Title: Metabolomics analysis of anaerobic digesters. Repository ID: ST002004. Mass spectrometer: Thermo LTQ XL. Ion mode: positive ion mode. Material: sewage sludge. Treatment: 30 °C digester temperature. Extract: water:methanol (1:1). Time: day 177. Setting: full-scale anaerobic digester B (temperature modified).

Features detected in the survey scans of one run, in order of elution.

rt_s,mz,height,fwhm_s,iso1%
912,193.143,9.8e3,5,-
913,370.295,1.5e4,30,-
913,355.945,1.4e4,33,-
913,164.098,1.2e4,15,-
913,218.150,9.4e3,14,-
914,325.073,1.5e4,11,-
914,175.119,1.3e4,4,-
914,155.154,1.1e4,14,-
914,98.000,1.0e4,7,-
914,261.131,8.5e3,5,-
914,165.109,2.3e5,12,-
914,98.975,4.5e4,5,-
914,199.180,9.6e3,8,-
915,163.968,1.2e4,21,-
916,166.116,1.0e4,13,-
916,268.102,1.0e4,8,-
917,198.950,2.6e4,75,-
917,611.355,1.9e4,18,-
918,158.012,3.7e5,17,-
918,287.117,7.0e4,36,-
918,158.986,2.5e4,29,-
918,197.955,2.1e4,31,-
918,256.939,1.5e4,24,-
918,414.962,1.3e4,11,-
918,72.080,1.1e4,14,-
918,568.332,1.1e4,10,-
919,256.973,1.2e5,172,-
919,98.975,3.3e4,17,-
919,200.042,2.0e4,7,-
919,223.010,1.9e4,27,-
919,200.010,1.4e4,7,-
919,301.008,1.0e4,13,-
919,86.518,8.7e3,16,-
920,114.091,2.3e4,30,-
920,208.558,1.6e4,13,-
920,164.079,1.3e4,12,-
920,204.994,1.1e4,4,-
920,194.616,9.3e3,32,-
920,330.337,9.3e3,12,-
921,512.930,1.3e4,43,-
921,288.117,7.9e3,7,-
922,105.042,2.0e4,35,-
922,117.113,1.9e4,20,-
922,107.031,1.7e4,6,-
922,228.494,1.3e4,12,-
922,391.285,1.2e4,17,-
922,358.368,8.7e3,18,-
923,88.075,8.8e4,185,-
923,546.399,2.3e4,25,-
923,262.042,1.5e4,6,-
923,158.981,1.3e4,21,-
923,193.143,1.2e4,6,-
923,72.879,9.9e3,128,-
924,200.031,1.5e4,9,-
924,302.305,1.0e4,8,-
924,296.927,8.6e3,10,-
925,199.001,9.3e3,18,-
925,414.936,7.8e3,9,-
926,164.106,7.2e4,6,-
926,200.019,5.0e4,15,-
926,102.034,1.2e4,6,-
927,158.012,3.1e5,8,-
927,118.086,2.9e4,44,-
927,131.162,8.3e3,15,-
928,150.094,8.1e3,20,-
929,287.116,5.9e4,4,-
929,124.087,1.1e4,15,-
929,200.009,1.0e4,5,-
929,139.991,9.9e3,14,-
929,107.031,9.7e3,7,-
929,59.047,8.6e3,36,-
929,232.929,1.1e4,18,-
930,158.987,1.7e4,12,-
930,155.154,1.1e4,6,-
930,301.008,8.9e3,8,-
931,243.287,1.2e4,35,-
933,287.116,6.2e4,6,-
933,146.094,2.1e4,16,-
933,274.274,1.1e4,31,-
933,65.019,9.5e3,8,-
935,157.997,1.2e4,8,-
936,191.022,1.7e4,9,-
936,200.945,9.7e3,8,-
936,233.078,8.7e3,4,-
937,112.895,2.1e4,31,-
937,158.012,3.1e5,10,-
937,153.090,1.8e4,46,-
937,102.033,1.3e4,8,-
938,136.940,1.9e5,127,-
938,590.425,1.7e4,23,-
938,455.348,1.6e4,6,-
938,114.893,1.0e4,18,-
939,165.109,2.0e5,11,-
939,287.116,7.1e4,8,-
939,120.966,7.1e4,116,-
939,200.019,4.5e4,17,-
939,77.071,3.0e4,11,-
939,60.057,1.3e4,36,-
939,168.122,1.0e4,20,-
940,255.989,2.8e4,74,-
940,200.031,1.9e4,26,-
940,355.944,1.0e4,16,-
940,223.010,9.9e3,10,-
941,101.071,5.8e4,48,-
941,96.921,1.6e4,27,-
942,151.096,1.6e4,40,-
942,185.021,1.4e4,16,-
942,200.032,1.4e4,6,-
942,159.015,9.4e3,17,-
943,98.975,3.5e4,10,-
943,218.996,2.9e4,12,-
943,200.042,1.6e4,70,-
944,192.141,5.0e4,15,-
944,218.974,8.3e3,18,-
945,287.116,8.0e4,10,-
945,117.113,2.7e4,40,-
945,232.929,1.2e4,13,-
945,166.115,1.2e4,13,-
945,201.020,1.1e4,9,-
945,100.112,8.4e3,6,-
945,65.019,1.2e4,7,-
945,503.377,1.1e4,10,-
946,326.067,1.5e4,33,-
946,146.099,1.3e4,15,-
946,330.897,1.1e4,56,-
946,164.140,9.5e3,16,-
946,200.105,9.4e3,6,-
947,158.012,3.0e5,12,-
947,98.975,3.7e4,12,-
947,112.896,2.4e4,14,-
948,143.994,1.6e4,32,-
948,158.989,1.0e4,11,-
948,193.144,8.7e3,14,-
948,164.123,7.8e3,9,-
950,101.071,5.2e4,6,-
950,98.000,1.1e4,19,-
950,83.060,8.1e3,14,-
951,200.019,3.9e4,7,-
951,117.113,1.8e4,10,-
951,165.965,9.3e3,15,-
951,199.941,8.0e3,9,-
952,158.986,2.9e4,4,-
952,307.488,1.2e4,17,-
952,98.965,8.8e3,10,-
953,158.984,1.8e4,13,-
953,90.526,1.0e4,38,-
953,139.987,9.7e3,7,-
954,256.952,1.8e4,7,-
954,256.948,1.4e4,12,-
954,172.907,1.2e4,31,-
954,365.157,1.0e4,9,-
955,199.982,1.0e4,10,-
956,267.172,1.1e4,10,-
956,163.132,8.4e3,15,-
957,200.019,3.8e4,11,-
957,164.140,1.3e4,23,-
957,107.031,7.6e3,12,-
958,158.012,2.3e5,8,-
958,165.109,1.6e5,12,-
958,163.968,2.3e4,8,-
958,344.167,2.3e4,10,-
958,277.478,1.5e4,13,-
958,590.425,1.2e4,12,-
960,114.091,2.2e4,11,-
961,287.116,7.1e4,17,-
961,523.302,4.2e4,135,-
961,479.276,3.9e4,72,30
961,105.042,1.6e4,20,-
961,204.141,1.3e4,35,-
961,104.107,2.1e4,8,-
961,146.093,2.0e4,11,-
961,572.943,1.2e4,12,-
962,164.107,7.4e4,11,-
962,200.019,4.2e4,12,-
962,200.028,4.1e4,10,-
962,98.975,2.7e4,10,-
962,96.921,8.4e3,6,-
963,200.027,4.0e4,11,-
963,104.106,2.2e4,9,-
963,325.072,1.5e4,16,-
963,524.305,1.4e4,11,-
963,512.930,1.1e4,13,-
963,139.999,1.0e4,15,-
963,193.143,1.0e4,11,-
963,168.122,9.9e3,33,-
963,320.978,9.8e3,24,-
963,114.893,8.5e3,12,-
965,146.094,2.1e4,8,-
965,324.060,8.1e3,9,-
966,80.993,1.4e4,20,-
966,155.154,1.1e4,11,-
967,192.141,4.5e4,12,-
967,178.125,2.9e4,23,-
967,256.947,1.2e4,31,-
968,158.012,2.1e5,39,-
968,98.975,2.1e4,4,-
968,261.047,1.0e4,5,-
968,326.067,1.0e4,6,-
969,240.015,1.3e4,25,-
969,391.284,1.3e4,34,-
